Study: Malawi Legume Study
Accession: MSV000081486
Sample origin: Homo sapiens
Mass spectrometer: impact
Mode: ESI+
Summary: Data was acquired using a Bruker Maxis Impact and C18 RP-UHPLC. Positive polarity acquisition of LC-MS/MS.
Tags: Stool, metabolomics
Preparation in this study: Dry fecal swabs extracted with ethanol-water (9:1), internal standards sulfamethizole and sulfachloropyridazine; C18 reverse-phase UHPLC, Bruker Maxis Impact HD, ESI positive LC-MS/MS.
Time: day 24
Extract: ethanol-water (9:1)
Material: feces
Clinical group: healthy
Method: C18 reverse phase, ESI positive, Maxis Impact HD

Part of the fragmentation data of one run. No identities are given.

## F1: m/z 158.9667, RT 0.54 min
[97.0065 7]  [100.0746 100]  [106.9911 30]  [107.9501 5]  [113.9627 11]  [114.9736 11]  [116.9733 10]  [117.9348 5]  [117.9589 5]  [125.0042 14]  [128.9523 30]  [131.9746 7]  [135.9142 8]  [135.9451 16]  [140.0055 6]  [142.0858 11]  [142.1271 13]  [144.9802 7]  [146.0649 10]  [149.1216 9]  [153.9577 29]  [157.0268 9]

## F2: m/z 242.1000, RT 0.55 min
[112.0336 7]  [124.0812 7]  [155.0012 6]  [159.9564 6]  [173.0098 5]  [176.9880 8]  [202.0423 15]  [219.0148 9]  [220.0448 6]  [222.0522 5]  [225.1055 8]  [226.1023 5]  [229.1083 5]  [233.0258 5]  [242.1030 100]

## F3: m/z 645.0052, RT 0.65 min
[142.9400 43]  [313.1866 37]  [330.8479 33]  [346.9389 38]  [408.3421 55]  [433.9595 43]  [439.3532 45]  [445.9077 33]  [454.5335 42]  [468.4806 33]  [479.0367 35]  [491.0295 35]  [502.8996 42]  [503.0834 45]  [506.0274 38]  [513.6608 48]  [551.2646 45]  [593.9081 43]  [597.4398 47]  [622.0563 87]  [643.4749 35]  [645.0098 100]

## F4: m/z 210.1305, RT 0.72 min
[105.0366 21]  [107.0693 19]  [108.0514 24]  [131.0229 28]  [141.0944 21]  [145.0494 20]  [153.0892 15]  [154.0832 44]  [161.0089 21]  [163.0591 21]  [170.9626 23]  [184.9818 18]  [191.0810 28]  [210.1265 100]

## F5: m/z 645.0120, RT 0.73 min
[213.0746 33]  [271.9435 37]  [332.2095 30]  [350.9669 38]  [352.9491 44]  [360.0556 32]  [380.9458 32]  [391.9061 40]  [421.1165 33]  [445.0934 57]  [447.1732 37]  [459.4066 33]  [460.0793 33]  [467.4857 41]  [500.9996 35]  [517.9017 38]  [530.0663 38]  [551.4705 35]  [579.4349 43]  [594.0121 32]  [594.8479 32]  [645.0046 100]

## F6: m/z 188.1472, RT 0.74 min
[83.0858 4]  [86.0963 28]  [101.9369 5]  [128.1088 46]  [129.0971 4]  [130.1067 6]  [131.1137 7]  [141.9541 5]  [145.1338 100]  [146.1510 5]  [147.0881 5]  [155.1198 5]  [156.0996 6]  [169.1357 6]  [181.9509 8]  [182.9805 5]  [185.0167 9]  [188.1472 25]

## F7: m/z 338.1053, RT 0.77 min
[124.0362 32]  [133.0471 19]  [179.0035 24]  [182.9937 18]  [213.0035 22]  [228.9927 18]  [254.0379 17]  [256.0444 43]  [264.1091 16]  [279.0473 24]  [279.1620 19]  [281.0160 16]  [281.1568 18]  [285.0689 21]  [294.8834 20]  [303.0458 24]  [311.0603 19]  [320.1783 24]  [331.1591 17]  [338.1073 100]

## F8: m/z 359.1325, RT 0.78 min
[83.0857 100]  [167.9910 10]  [169.9914 12]  [173.9868 7]  [178.0183 7]  [178.0528 6]  [180.0724 32]  [195.0475 6]  [199.0151 6]  [201.0143 7]  [209.1246 7]  [217.0365 12]  [237.1139 6]  [243.1719 6]  [253.0070 7]  [261.9707 6]  [262.9885 6]  [274.9677 8]  [277.0560 8]  [292.0144 6]  [293.0220 6]  [357.2855 6]

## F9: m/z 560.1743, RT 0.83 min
[83.0860 12]  [122.0954 18]  [197.0961 4]  [202.0509 100]  [203.0515 9]  [204.0469 8]  [220.0618 37]  [243.0785 5]  [346.0763 5]  [381.1121 33]  [383.1036 5]

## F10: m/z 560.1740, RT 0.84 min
[83.0857 7]  [122.0940 24]  [202.0511 100]  [203.0531 8]  [204.0486 8]  [220.0613 27]  [381.1118 28]

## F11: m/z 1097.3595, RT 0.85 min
[122.0927 6]  [197.0949 7]  [202.0511 91]  [203.0586 6]  [220.0629 21]  [376.1536 4]  [381.1123 82]  [382.1117 14]  [383.1084 11]  [560.1106 5]  [560.1747 100]  [561.1797 19]  [562.1752 14]  [563.1664 4]  [739.2372 21]  [740.2446 9]  [741.2322 6]

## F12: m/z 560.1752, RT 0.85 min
[83.0856 10]  [122.0939 20]  [197.0957 5]  [202.0519 100]  [203.0552 11]  [204.0470 4]  [220.0603 32]  [301.1491 6]  [381.1130 34]  [382.1104 8]  [383.1119 5]

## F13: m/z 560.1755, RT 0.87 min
[83.0840 5]  [122.0944 27]  [199.0947 4]  [202.0507 100]  [203.0528 12]  [220.0611 26]  [250.9350 5]  [301.1562 10]  [350.0522 5]  [381.1161 27]  [382.1188 8]  [383.1057 6]

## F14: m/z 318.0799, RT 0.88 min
[83.0839 13]  [116.0819 7]  [135.9363 8]  [150.0683 8]  [169.0154 9]  [172.0417 12]  [189.0399 9]  [213.0577 16]  [231.9828 7]  [236.0239 8]  [254.0399 19]  [272.0095 8]  [272.0465 100]  [273.0508 12]  [277.0541 7]  [290.0579 32]  [292.0312 8]  [293.0302 22]  [295.0630 62]  [311.0352 20]  [313.0674 20]  [314.0793 16]

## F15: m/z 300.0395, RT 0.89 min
[117.9214 6]  [135.9400 19]  [153.9467 9]  [171.0548 8]  [171.9577 26]  [189.9677 32]  [200.9405 9]  [217.9617 8]  [218.0195 14]  [219.9568 9]  [236.0311 9]  [239.1442 7]  [254.0409 39]  [255.0416 7]  [270.1427 9]  [272.0159 12]  [272.0485 100]  [277.0511 8]  [279.0859 8]  [290.0580 66]  [295.0626 55]  [296.0697 12]

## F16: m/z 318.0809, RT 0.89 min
[83.0859 18]  [149.0601 11]  [150.0627 24]  [151.0646 14]  [152.0134 19]  [153.9487 32]  [172.0414 14]  [186.0228 14]  [188.0397 17]  [213.0734 16]  [218.0056 12]  [219.2805 12]  [254.0375 41]  [272.0468 100]  [290.0589 66]  [291.0645 15]  [293.0279 26]  [295.0237 12]  [295.0650 100]  [296.0627 13]  [311.0392 32]  [313.0726 25]

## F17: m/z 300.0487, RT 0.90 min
[118.9264 5]  [127.0313 4]  [135.9358 5]  [153.9462 11]  [171.9586 7]  [189.9660 6]  [218.0163 9]  [236.0270 6]  [244.2052 5]  [254.0367 21]  [259.0618 5]  [272.0483 100]  [274.0476 5]  [277.0551 5]  [278.0595 5]  [290.0612 36]  [291.0608 6]  [295.0229 8]  [295.0626 83]  [296.0564 4]  [297.0501 6]  [298.3203 4]

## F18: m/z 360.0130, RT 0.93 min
[83.0850 100]  [84.0902 7]  [139.9281 11]  [141.9601 6]  [149.0616 8]  [177.9742 7]  [180.0674 13]  [189.1277 10]  [198.0811 7]  [239.0934 12]  [258.0635 7]  [282.0353 8]  [290.0591 8]  [295.0284 13]  [297.9787 8]  [319.0872 9]  [334.8178 9]  [339.0316 6]  [339.2104 7]  [349.2243 11]  [355.9981 8]  [356.0770 11]

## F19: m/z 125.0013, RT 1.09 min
[84.9584 100]  [93.9852 9]

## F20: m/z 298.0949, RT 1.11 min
[84.0436 5]  [91.0536 5]  [107.0467 5]  [136.0630 100]  [137.0629 9]  [168.0356 5]  [177.0014 5]  [179.0056 5]  [181.0327 7]  [207.1237 18]  [208.1198 7]  [210.0340 6]  [212.9948 5]  [220.9911 5]  [236.1271 5]  [249.0697 5]  [272.9996 6]  [285.8935 6]  [291.0201 8]  [296.1518 5]  [296.2167 19]  [298.0987 25]

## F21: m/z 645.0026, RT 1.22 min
[134.9996 22]  [159.0065 37]  [345.0035 60]  [355.2218 32]  [374.0742 24]  [388.9438 37]  [408.1313 26]  [413.9752 29]  [414.4289 38]  [434.8221 34]  [459.9945 24]  [490.2510 30]  [491.3867 29]  [492.9550 28]  [504.9861 26]  [514.5911 33]  [529.4999 39]  [544.4471 22]  [598.0453 37]  [621.9890 35]  [641.5125 30]  [645.0121 100]

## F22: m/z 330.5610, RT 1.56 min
[116.1052 10]  [144.0471 10]  [148.0403 11]  [149.0633 15]  [162.0539 100]  [170.0147 9]  [184.0087 9]  [190.0109 8]  [190.0509 13]  [202.0300 9]  [208.0564 13]  [228.0595 9]  [233.0321 8]  [236.0239 18]  [260.0118 9]  [264.0162 19]  [281.9730 11]  [282.0286 61]  [283.0292 9]  [284.9955 8]  [293.2057 8]  [300.0313 17]

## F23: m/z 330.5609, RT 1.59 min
[131.0862 7]  [149.0602 49]  [162.0547 100]  [163.0504 9]  [190.0493 27]  [208.0603 57]  [209.0610 9]  [210.0419 14]  [220.0268 10]  [222.9281 8]  [231.0425 7]  [236.0280 7]  [238.0356 11]  [254.0347 10]  [256.0488 10]  [264.0195 7]  [281.0131 7]  [282.0301 74]  [283.0341 15]  [284.0204 9]  [284.8419 7]  [312.0793 7]

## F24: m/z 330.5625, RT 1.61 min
[149.0609 34]  [162.0564 93]  [184.0113 15]  [190.0483 31]  [202.0188 11]  [208.0614 30]  [210.0508 15]  [211.0483 14]  [219.9802 12]  [230.0550 11]  [254.0353 11]  [256.0534 41]  [257.0226 12]  [263.9845 11]  [264.0171 16]  [265.9029 11]  [282.0281 100]  [283.0305 15]  [285.0626 13]  [300.0373 22]  [309.0106 10]  [320.0005 13]

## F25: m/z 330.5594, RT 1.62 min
[105.0310 8]  [123.1153 9]  [140.1068 13]  [144.0452 8]  [149.0605 54]  [150.0547 9]  [151.0809 12]  [157.0285 10]  [162.0562 100]  [163.0743 12]  [190.0428 13]  [208.0603 87]  [209.0567 13]  [220.0277 18]  [230.0491 8]  [238.0400 17]  [264.0224 31]  [270.0844 10]  [282.0291 60]  [284.0186 9]  [310.0235 12]  [311.2943 9]

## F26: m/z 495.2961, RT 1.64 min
[130.1365 10]  [148.9933 10]  [169.1347 8]  [177.0302 10]  [208.0415 8]  [229.1980 8]  [256.0506 9]  [265.0862 11]  [279.1248 9]  [282.0214 10]  [313.9803 12]  [350.1929 10]  [382.4211 8]  [395.1231 9]  [427.0683 10]  [453.0627 10]  [453.1207 9]  [458.7888 9]  [466.2710 11]  [479.0672 14]  [493.2834 13]  [495.2990 100]

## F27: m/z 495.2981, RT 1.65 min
[100.0735 6]  [156.1207 7]  [208.0614 11]  [217.1038 8]  [220.0233 9]  [253.0931 9]  [282.0282 10]  [329.0615 6]  [350.1441 6]  [350.1703 6]  [369.1292 8]  [375.0995 8]  [389.0942 12]  [393.9921 7]  [395.1238 7]  [448.9006 6]  [451.0871 6]  [453.0831 8]  [466.2645 12]  [479.2518 7]  [493.2414 7]  [495.2993 100]

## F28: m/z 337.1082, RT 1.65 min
[162.0532 3]  [206.1159 20]  [229.9462 2]  [236.0202 3]  [245.0182 3]  [253.1051 2]  [260.9207 3]  [262.9968 3]  [265.0297 2]  [271.9272 2]  [283.0250 2]  [284.9286 2]  [294.2179 2]  [296.0426 3]  [296.8748 4]  [301.0408 3]  [306.9959 2]  [326.1014 3]  [327.2085 4]  [331.2069 2]  [335.2244 2]  [337.1056 100]

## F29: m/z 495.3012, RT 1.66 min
[147.0477 9]  [190.0611 6]  [212.1763 6]  [216.0987 7]  [231.9946 6]  [261.0342 10]  [272.9371 6]  [325.1542 8]  [328.0106 7]  [329.9605 7]  [342.6947 8]  [359.0467 8]  [361.9921 11]  [382.0799 7]  [383.4423 7]  [393.0159 7]  [438.3972 6]  [453.0572 9]  [453.8123 6]  [490.4697 7]  [493.2746 18]  [495.2997 100]

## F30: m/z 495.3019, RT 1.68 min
[109.1006 6]  [121.9903 7]  [145.0672 9]  [158.9989 8]  [161.0608 17]  [189.0637 11]  [223.0697 8]  [225.0901 7]  [229.1922 7]  [230.2032 8]  [253.0839 7]  [253.1346 9]  [267.0954 7]  [292.9500 7]  [304.1844 8]  [322.0211 10]  [350.1783 8]  [350.7852 11]  [447.2465 7]  [493.2812 16]  [493.4118 8]  [495.2959 100]

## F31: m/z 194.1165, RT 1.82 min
[82.9352 8]  [129.0129 5]  [135.0414 5]  [136.0468 14]  [141.9727 10]  [148.0636 6]  [172.0383 10]  [177.0457 6]  [177.0837 5]  [184.0078 7]  [194.1159 100]

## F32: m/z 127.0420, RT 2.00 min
[81.0703 4]  [84.9580 28]  [105.0029 4]  [108.0463 3]  [120.9781 4]  [127.0385 100]

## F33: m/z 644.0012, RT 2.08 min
[253.9170 53]  [287.1129 53]  [311.1772 56]  [332.0093 60]  [337.1145 64]  [371.0646 62]  [399.0984 73]  [407.9969 73]  [421.0892 69]  [424.9427 67]  [434.0967 56]  [448.8118 69]  [474.1621 73]  [481.2069 53]  [518.0814 100]  [519.7241 53]  [528.2249 56]  [539.8237 60]  [622.0374 93]  [634.3342 58]  [641.0152 67]  [641.9852 60]

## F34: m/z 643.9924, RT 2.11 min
[164.0690 46]  [180.1001 44]  [186.0908 50]  [192.9003 44]  [259.8739 52]  [284.1358 50]  [331.1626 100]  [337.1906 56]  [410.0158 46]  [435.1500 48]  [438.4146 60]  [450.9452 46]  [461.8559 58]  [487.4369 52]  [491.7135 48]  [515.8850 56]  [524.7006 56]  [532.8766 50]  [540.4349 58]  [555.9261 50]  [561.4722 56]  [609.3251 48]

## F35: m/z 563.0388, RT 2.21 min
[221.0553 6]  [260.8819 7]  [289.0831 7]  [293.0143 100]  [294.0125 11]  [295.1175 9]  [309.1128 7]  [315.9387 8]  [346.9950 7]  [363.0122 9]  [394.9627 7]  [439.1870 7]  [440.1940 7]  [449.9149 7]  [463.4763 10]  [464.8256 8]  [470.9373 7]  [477.4352 9]  [483.1583 7]  [484.5152 7]  [488.0962 8]  [523.0112 12]

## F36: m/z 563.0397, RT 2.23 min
[158.0105 7]  [199.9464 4]  [271.0335 15]  [276.0085 5]  [287.1309 5]  [291.1411 5]  [291.9401 4]  [293.0136 100]  [293.9763 5]  [294.0168 10]  [295.0122 24]  [326.9360 4]  [326.9948 6]  [345.0026 7]  [363.0114 8]  [372.4128 6]  [426.1364 4]  [463.0067 5]  [494.5589 4]  [496.4726 5]  [534.0714 4]  [559.5420 6]

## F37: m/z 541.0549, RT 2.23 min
[116.0259 9]  [136.0740 5]  [153.0796 5]  [156.0105 48]  [157.0137 7]  [244.1018 5]  [270.9795 4]  [271.0311 100]  [272.0337 11]  [273.0257 5]  [337.9819 4]  [372.9778 4]  [393.8408 4]  [401.9728 4]  [415.3981 5]  [488.1454 6]  [512.4838 4]  [539.2787 5]

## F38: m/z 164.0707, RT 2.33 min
[84.9598 7]  [138.0651 9]  [141.0316 7]  [149.0443 16]  [149.0658 10]  [162.0404 9]  [162.1796 4]  [164.0737 100]

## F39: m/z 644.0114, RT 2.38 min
[214.0754 7]  [239.0860 6]  [279.9868 11]  [331.2134 7]  [372.9890 7]  [402.0018 8]  [411.0237 9]  [411.4840 7]  [419.0301 7]  [459.4958 7]  [478.5072 7]  [482.0039 7]  [488.4796 8]  [495.2859 7]  [496.3298 8]  [517.2958 7]  [544.5889 6]  [574.2233 9]  [602.0411 12]  [605.0230 7]  [640.9888 13]  [644.0140 100]

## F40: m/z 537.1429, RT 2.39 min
[177.0427 8]  [205.0187 30]  [223.0295 96]  [224.0300 10]  [225.0036 10]  [241.0359 100]  [242.0486 19]  [259.0406 16]  [283.0627 8]  [286.1719 9]  [355.0573 9]  [363.2966 7]  [371.0797 63]  [372.0851 26]  [375.0741 9]  [382.0394 11]  [389.0902 92]  [390.0921 17]  [397.0786 10]  [406.9497 7]  [469.1818 7]  [490.9542 7]

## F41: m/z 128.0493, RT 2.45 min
[80.0489 21]  [109.0272 14]  [114.9698 15]  [116.9716 17]  [120.9681 23]  [128.0502 100]

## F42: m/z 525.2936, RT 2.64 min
[212.0004 11]  [238.0448 6]  [243.1411 7]  [249.0800 8]  [269.1433 7]  [315.0844 9]  [338.1950 6]  [356.1791 6]  [358.0206 9]  [358.9755 11]  [379.1100 7]  [409.1641 11]  [424.2344 14]  [428.4267 7]  [434.0654 7]  [435.9602 9]  [475.0934 8]  [496.0849 9]  [505.0466 7]  [517.5701 11]  [523.2753 7]  [525.2977 100]

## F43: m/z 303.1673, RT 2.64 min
[111.0441 9]  [118.9422 15]  [120.0840 11]  [124.0746 32]  [134.0981 8]  [139.0886 8]  [145.0953 9]  [150.0544 8]  [180.1013 100]  [207.0430 9]  [222.0355 8]  [230.1072 8]  [231.1049 12]  [231.1550 8]  [238.0032 8]  [240.0928 9]  [243.0336 8]  [245.0425 8]  [261.9812 15]  [267.0397 9]  [279.0515 8]  [287.1024 9]

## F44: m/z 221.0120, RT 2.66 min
[84.9600 100]  [99.9839 30]  [100.0006 32]  [148.0833 45]  [150.0518 39]  [151.0098 38]  [163.0068 50]  [175.0084 32]  [178.9991 29]  [179.0180 52]  [181.0011 32]  [188.0337 30]  [193.0153 59]  [198.0203 34]  [199.9956 34]  [211.0303 73]  [216.0202 43]  [217.0007 32]  [217.0179 50]

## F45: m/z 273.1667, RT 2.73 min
[83.0488 10]  [84.9569 7]  [105.0364 10]  [147.0448 6]  [152.9854 9]  [156.8917 12]  [165.0005 6]  [170.9702 7]  [180.0999 10]  [186.9808 8]  [188.9145 7]  [197.0236 9]  [201.0043 9]  [203.0210 7]  [207.9675 8]  [233.0357 6]  [240.0522 9]  [249.0444 7]  [250.0378 10]  [253.0415 10]  [269.0460 15]  [273.1670 100]

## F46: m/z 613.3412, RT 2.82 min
[163.0514 9]  [240.9465 8]  [244.1701 7]  [250.9158 9]  [275.0407 7]  [305.9783 10]  [306.0853 8]  [362.1362 9]  [406.1821 8]  [425.9518 9]  [462.7885 12]  [467.8835 7]  [471.2579 7]  [478.1562 8]  [496.9889 7]  [518.3575 10]  [526.9716 9]  [559.0494 8]  [588.5740 8]  [611.2961 8]  [611.3834 11]  [613.3474 100]

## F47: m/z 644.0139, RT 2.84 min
[179.0685 7]  [254.0544 8]  [304.1035 7]  [327.9845 6]  [341.0591 8]  [347.1822 8]  [348.3321 6]  [366.9629 6]  [367.1181 8]  [372.0894 8]  [403.8915 6]  [411.2810 6]  [422.4431 8]  [429.6919 7]  [451.4035 9]  [456.0467 7]  [476.4529 7]  [491.1842 6]  [538.5035 8]  [565.1582 8]  [597.9591 7]  [644.0078 100]

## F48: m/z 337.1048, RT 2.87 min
[126.0529 2]  [131.0043 3]  [143.1118 2]  [163.0992 3]  [174.8748 3]  [197.0341 2]  [198.9395 2]  [208.0656 2]  [219.0231 2]  [223.0644 2]  [230.1054 4]  [235.0698 3]  [238.0392 3]  [261.9631 4]  [305.0736 3]  [314.1533 2]  [319.1165 2]  [323.1984 2]  [331.2153 3]  [335.0046 2]  [335.3931 3]  [337.1056 100]

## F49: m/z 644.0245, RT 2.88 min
[173.0784 55]  [226.9507 60]  [273.1562 70]  [362.9926 57]  [370.9854 55]  [400.2059 51]  [413.9662 60]  [426.9273 55]  [438.0278 55]  [471.9854 64]  [480.1776 51]  [488.1748 62]  [503.2368 53]  [503.8606 72]  [531.5803 53]  [533.6495 72]  [535.3264 55]  [548.6819 53]  [551.4387 72]  [570.6889 66]  [597.3060 51]  [641.0037 100]

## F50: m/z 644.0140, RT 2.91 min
[157.0235 6]  [179.0450 13]  [241.9543 7]  [242.9336 6]  [256.0660 6]  [307.9482 9]  [360.9005 7]  [432.2136 7]  [456.9443 8]  [492.9171 7]  [496.6823 7]  [500.2491 10]  [513.0483 15]  [562.1981 8]  [590.3320 7]  [595.2675 7]  [599.1848 6]  [602.0186 8]  [622.0208 9]  [634.7773 7]  [642.2719 8]  [644.0090 100]

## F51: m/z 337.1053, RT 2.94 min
[101.9437 3]  [102.9719 3]  [120.0787 3]  [124.0749 3]  [136.0784 3]  [165.0748 2]  [182.0183 2]  [182.0828 11]  [195.0326 2]  [201.1600 3]  [203.0736 3]  [232.0235 2]  [234.9536 3]  [266.9443 4]  [269.9115 3]  [272.3077 4]  [290.1415 3]  [315.1082 3]  [318.7208 3]  [334.7195 3]  [335.1994 3]  [337.1062 100]

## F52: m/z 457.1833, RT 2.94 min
[97.9927 9]  [136.0758 10]  [140.0641 8]  [164.0731 17]  [171.0999 9]  [172.0838 9]  [190.9578 12]  [215.9749 8]  [248.0371 8]  [253.0610 9]  [261.0446 8]  [275.9723 9]  [307.0293 9]  [320.8498 9]  [332.0997 100]  [333.0984 16]  [351.0981 11]  [397.1384 9]  [411.9911 9]  [416.0659 9]  [423.0849 9]  [455.5095 11]

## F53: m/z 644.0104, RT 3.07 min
[173.0487 7]  [190.0929 7]  [302.9629 9]  [316.1759 9]  [322.0977 8]  [330.9392 14]  [350.1891 8]  [472.4590 9]  [476.8594 9]  [479.9565 9]  [524.5050 10]  [532.0889 11]  [533.1139 8]  [541.0455 8]  [567.5782 8]  [585.5156 9]  [588.1547 9]  [617.0383 9]  [624.9318 10]  [641.2222 7]  [641.4837 8]  [644.0132 100]

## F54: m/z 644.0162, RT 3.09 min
[84.0424 8]  [121.0992 8]  [138.0563 9]  [195.1137 8]  [208.1220 10]  [214.7722 7]  [230.8440 8]  [247.1312 8]  [345.1667 7]  [431.1723 8]  [431.8716 11]  [444.9984 9]  [468.6734 8]  [481.7896 10]  [491.1108 8]  [512.2076 8]  [520.9932 11]  [552.0186 8]  [560.7266 9]  [590.5332 7]  [602.0203 10]  [644.0083 100]

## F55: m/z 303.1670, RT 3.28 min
[107.0474 5]  [121.0911 5]  [123.1157 5]  [124.0745 32]  [137.1049 8]  [151.0932 5]  [167.0899 5]  [180.1023 100]  [181.1007 13]  [194.9892 5]  [207.0466 7]  [211.1303 5]  [220.8606 6]  [223.9718 5]  [227.0578 10]  [233.0691 5]  [260.0513 6]  [268.1358 7]  [269.0182 5]  [278.8343 5]  [290.0395 6]  [303.1646 34]

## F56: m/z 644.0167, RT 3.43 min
[179.1422 9]  [225.1348 9]  [233.0869 9]  [270.8336 9]  [378.8653 9]  [379.1339 11]  [458.2485 10]  [466.2072 15]  [498.5716 9]  [500.8416 10]  [503.0442 10]  [503.5146 10]  [545.2172 13]  [546.7242 9]  [562.0025 9]  [567.2145 9]  [599.3949 12]  [615.1004 9]  [640.9611 9]  [641.2521 10]  [641.5261 9]  [644.0105 100]

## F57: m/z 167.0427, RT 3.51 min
[84.9603 100]  [85.9445 5]  [102.9689 16]  [123.0933 5]  [125.0724 14]  [125.9864 26]  [143.9431 6]  [143.9913 14]  [145.1174 11]  [162.0019 25]

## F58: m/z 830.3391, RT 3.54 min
[180.1032 100]  [181.1045 7]  [216.9168 9]  [284.9012 7]  [287.0706 11]  [303.1684 80]  [304.1715 33]  [394.4305 7]  [402.8801 8]  [403.0975 19]  [471.5778 8]  [478.0132 11]  [488.0011 8]  [506.7836 11]  [525.5048 11]  [528.1826 21]  [530.1737 11]  [574.2989 15]  [598.9745 8]  [651.1326 10]  [705.0734 11]  [756.8972 13]

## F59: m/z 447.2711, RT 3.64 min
[115.0474 11]  [135.0442 7]  [192.9885 7]  [209.1121 12]  [216.1368 6]  [225.0159 9]  [245.1449 8]  [251.0760 7]  [251.9476 8]  [291.0256 7]  [296.0353 8]  [311.1908 7]  [319.9167 9]  [341.0981 6]  [343.1685 7]  [356.0503 8]  [399.6778 10]  [406.3322 11]  [427.2375 7]  [445.1767 10]  [445.7577 9]  [447.2744 100]

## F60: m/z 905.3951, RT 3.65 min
[243.1210 3]  [299.1454 3]  [347.9728 4]  [354.1578 3]  [501.6744 3]  [597.2247 4]  [598.1979 4]  [601.2805 3]  [612.2444 4]  [657.6237 3]  [672.0628 3]  [720.9868 3]  [741.7546 3]  [763.1313 4]  [790.1872 3]  [827.6996 3]  [857.7659 3]  [874.5275 3]  [876.5899 3]  [883.4434 4]  [889.3803 3]  [905.4002 100]

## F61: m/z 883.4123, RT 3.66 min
[201.0560 22]  [250.1408 7]  [257.0589 10]  [291.0677 20]  [323.0932 100]  [324.0912 20]  [343.1679 9]  [347.1528 9]  [394.1687 9]  [403.1297 7]  [422.1603 39]  [423.1558 22]  [439.1949 17]  [440.1870 13]  [493.1897 16]  [529.1560 8]  [617.2532 25]  [618.2616 15]  [618.3056 9]  [709.0648 8]  [775.2179 7]  [883.4187 48]

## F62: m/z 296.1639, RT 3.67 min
[79.0544 7]  [81.0679 9]  [110.0593 8]  [124.0763 100]  [125.0793 40]  [126.0884 21]  [136.0735 13]  [164.0725 13]  [172.9866 8]  [211.1210 27]  [212.9830 7]  [223.2630 11]  [234.1233 15]  [251.0770 9]  [251.1175 8]  [254.9528 8]  [285.1663 14]  [286.1626 12]  [287.1582 15]  [291.1760 8]  [294.2129 16]  [296.1618 66]

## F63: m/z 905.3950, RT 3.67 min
[185.0477 6]  [211.1451 5]  [304.1718 6]  [439.2704 6]  [503.3989 6]  [519.8788 5]  [530.3968 7]  [579.2149 5]  [582.5270 5]  [583.4769 5]  [597.2114 6]  [598.2186 6]  [611.2207 6]  [638.0246 6]  [639.2232 7]  [668.2639 6]  [721.4256 6]  [729.4263 7]  [786.6898 5]  [879.3867 7]  [887.3649 7]  [905.4048 100]
